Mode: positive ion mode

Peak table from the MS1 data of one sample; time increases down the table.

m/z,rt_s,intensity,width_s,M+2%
155.009,259,2.5e1,5,-
818.234,260,2.3e1,3,-
141.964,261,5.2e1,15,-
579.185,261,4.3e1,3,-
737.152,261,2.5e1,4,-
401.167,261,2.2e1,4,-
741.219,261,6.4e1,3,-
111.024,261,2.2e1,10,-
609.300,262,2.8e1,4,-
158.002,262,1.1e1,4,-
593.144,262,3.6e1,6,-
1514.409,263,5.9e1,3,-
518.225,263,5.3e1,2,-
355.109,263,3.8e1,3,-
1515.434,263,3.1e1,3,-
771.212,263,5.6e1,2,-
772.232,263,3.9e1,4,-
665.102,263,2.5e1,5,-
1382.367,264,3.2e1,3,-
320.084,264,2.6e1,4,-
1434.331,264,2.1e1,4,-
801.202,265,6.4e1,5,-
791.218,265,5.3e1,4,-
1302.269,265,4.9e1,3,-
373.255,265,3.5e1,3,-
1464.290,265,3.0e1,4,-
840.131,265,2.8e1,3,-
302.209,265,1.7e1,7,-
786.204,266,5.1e1,3,-
663.149,266,3.4e1,3,-
809.191,266,2.0e1,3,-
817.161,266,1.1e1,4,-
785.199,266,4.8e1,3,-
804.449,267,3.7e1,4,-
804.771,267,2.4e1,4,-
155.039,267,2.4e1,4,-
526.231,267,1.3e1,3,-
209.086,268,1.9e1,5,-
575.179,268,1.5e1,2,-
617.145,268,1.1e1,4,-
612.171,268,2.5e1,6,-
566.161,268,2.5e1,7,-
401.152,269,4.3e1,3,-
737.415,269,3.8e1,4,-
113.966,269,3.5e1,9,-
339.081,269,2.7e1,5,-
475.248,269,2.7e1,3,-
155.001,269,2.3e1,4,-
449.122,269,1.1e1,7,-
158.969,269,5.2e1,16,-
611.170,270,5.7e1,7,-
536.231,270,4.8e1,5,-
607.204,270,1.2e1,5,-
374.231,270,5.8e1,2,-
285.173,270,4.6e1,4,-
772.206,270,3.0e1,4,-
318.190,270,2.1e1,4,-
186.963,271,1.7e1,7,-
682.146,271,5.8e1,3,-
111.024,271,2.2e1,4,-
581.178,272,2.0e1,4,-
112.018,272,1.8e1,7,-
130.972,273,3.4e1,14,-
480.233,273,4.3e1,4,-
758.211,274,6.4e1,3,-
141.963,274,5.8e1,13,-
113.968,274,4.2e1,19,-
637.188,274,1.9e1,4,-
786.335,274,1.3e1,6,-
128.954,274,2.9e1,6,-
789.227,275,2.0e1,5,-
511.207,275,1.2e1,3,-
316.230,276,4.4e1,2,-
111.021,276,2.5e1,21,-
155.008,276,2.3e1,6,-
171.116,276,1.3e1,4,-
342.225,277,5.8e1,3,-
683.138,277,2.6e1,4,-
768.166,277,1.8e1,4,-
379.118,277,1.1e1,4,-
363.154,278,4.7e1,4,-
356.232,278,4.0e1,3,-
438.000,278,3.0e1,3,-
607.168,278,2.6e1,6,-
611.182,278,4.3e1,6,-
521.205,279,4.5e1,3,-
193.099,279,2.4e1,6,-
597.174,279,2.0e1,6,-
543.189,279,6.2e1,3,-
623.186,279,1.0e1,4,-
401.137,280,1.2e1,3,-
154.999,281,1.6e1,4,-
313.147,281,4.9e1,3,-
287.138,282,3.0e1,2,-
335.039,283,2.4e1,5,-
287.067,284,2.1e1,3,-
110.025,284,1.1e1,5,-
656.189,284,3.7e1,4,-
626.189,285,1.9e1,4,-
437.993,285,1.6e1,3,-
683.192,285,1.1e1,6,-
322.078,286,6.4e1,5,-
479.127,286,6.3e1,4,-
128.957,286,2.7e1,14,-
343.127,286,2.3e1,4,-
756.329,286,1.8e1,5,-
209.088,286,1.7e1,3,-
112.021,286,1.2e1,7,-
787.205,287,3.6e1,4,-
177.061,287,2.2e1,4,-
325.115,287,1.6e1,5,-
158.967,288,5.5e1,11,-
111.022,288,2.8e1,17,-
130.970,288,2.6e1,6,-
102.095,288,2.3e1,15,-
110.020,288,1.2e1,11,-
578.164,289,3.8e1,5,-
311.137,289,1.4e1,4,-
463.135,289,2.4e1,3,-
652.416,289,1.4e1,2,-
823.217,290,4.9e1,3,-
500.267,290,4.6e1,3,-
758.373,290,2.8e1,4,-
450.230,290,2.7e1,3,-
111.025,290,2.3e1,6,-
165.060,290,1.7e1,3,-
1601.451,290,6.1e1,3,-
855.148,290,4.7e1,3,-
815.206,291,3.5e1,3,-
1624.368,291,2.7e1,4,-
771.886,291,5.1e1,6,-
784.217,291,1.6e1,4,-
1626.352,291,1.4e1,5,-
1263.350,292,5.7e1,2,-
211.139,292,3.6e1,4,-
479.103,292,2.9e1,4,-
195.076,292,2.1e1,4,-
1511.417,292,5.7e1,3,-
1264.373,292,3.1e1,3,-
649.085,292,2.0e1,6,-
1594.337,293,5.5e1,4,-
809.172,293,3.1e1,4,-
826.152,293,2.6e1,5,-
793.201,293,5.3e1,4,-
648.094,293,3.6e1,2,-
798.161,293,3.0e1,3,-
413.076,293,2.7e1,4,-
626.306,293,2.6e1,4,-
525.143,294,3.0e1,5,-
819.221,294,1.8e1,5,-
626.178,294,1.8e1,5,-
348.084,295,3.4e1,5,-
128.953,295,2.2e1,5,-
851.271,295,5.6e1,3,-
852.258,295,3.6e1,3,-
225.083,296,5.4e1,3,-
175.153,296,4.5e1,3,-
319.048,296,2.0e1,5,-
712.258,296,4.5e1,5,-
321.070,296,4.1e1,4,-
706.304,296,2.3e1,5,-
102.093,297,2.1e1,3,-
581.166,297,6.2e1,4,-
607.181,297,1.7e1,3,-
273.176,297,1.7e1,4,-
249.087,297,1.1e1,4,-
495.137,298,5.7e1,4,-
130.972,298,3.0e1,8,-
110.022,298,1.3e1,9,-
469.063,298,1.2e1,6,-
596.175,298,4.2e1,8,-
339.106,299,1.7e1,4,-
672.201,299,5.2e1,5,-
804.223,299,2.1e1,4,-
511.238,300,2.5e1,4,-
102.096,300,2.2e1,6,-
207.109,301,3.9e1,2,-
649.265,301,3.3e1,3,-
155.005,301,2.7e1,6,-
570.321,301,4.4e1,2,-
851.263,301,2.0e1,3,-
711.299,301,1.3e1,4,-
701.194,302,5.2e1,4,-
772.217,302,4.4e1,5,-
493.146,302,4.3e1,4,-
112.022,302,1.5e1,8,-
624.269,302,4.2e1,3,-
341.142,303,3.2e1,4,-
802.217,303,2.6e1,5,-
610.203,304,5.8e1,4,-
596.183,304,3.5e1,3,-
201.013,304,1.7e1,2,-
401.174,306,5.0e1,4,-
909.300,306,1.5e1,5,-
839.374,306,1.1e1,6,-
351.079,306,4.8e1,6,-
163.066,306,3.9e1,2,-
127.044,306,3.6e1,3,-
478.126,306,3.4e1,3,-
456.260,306,2.2e1,5,-
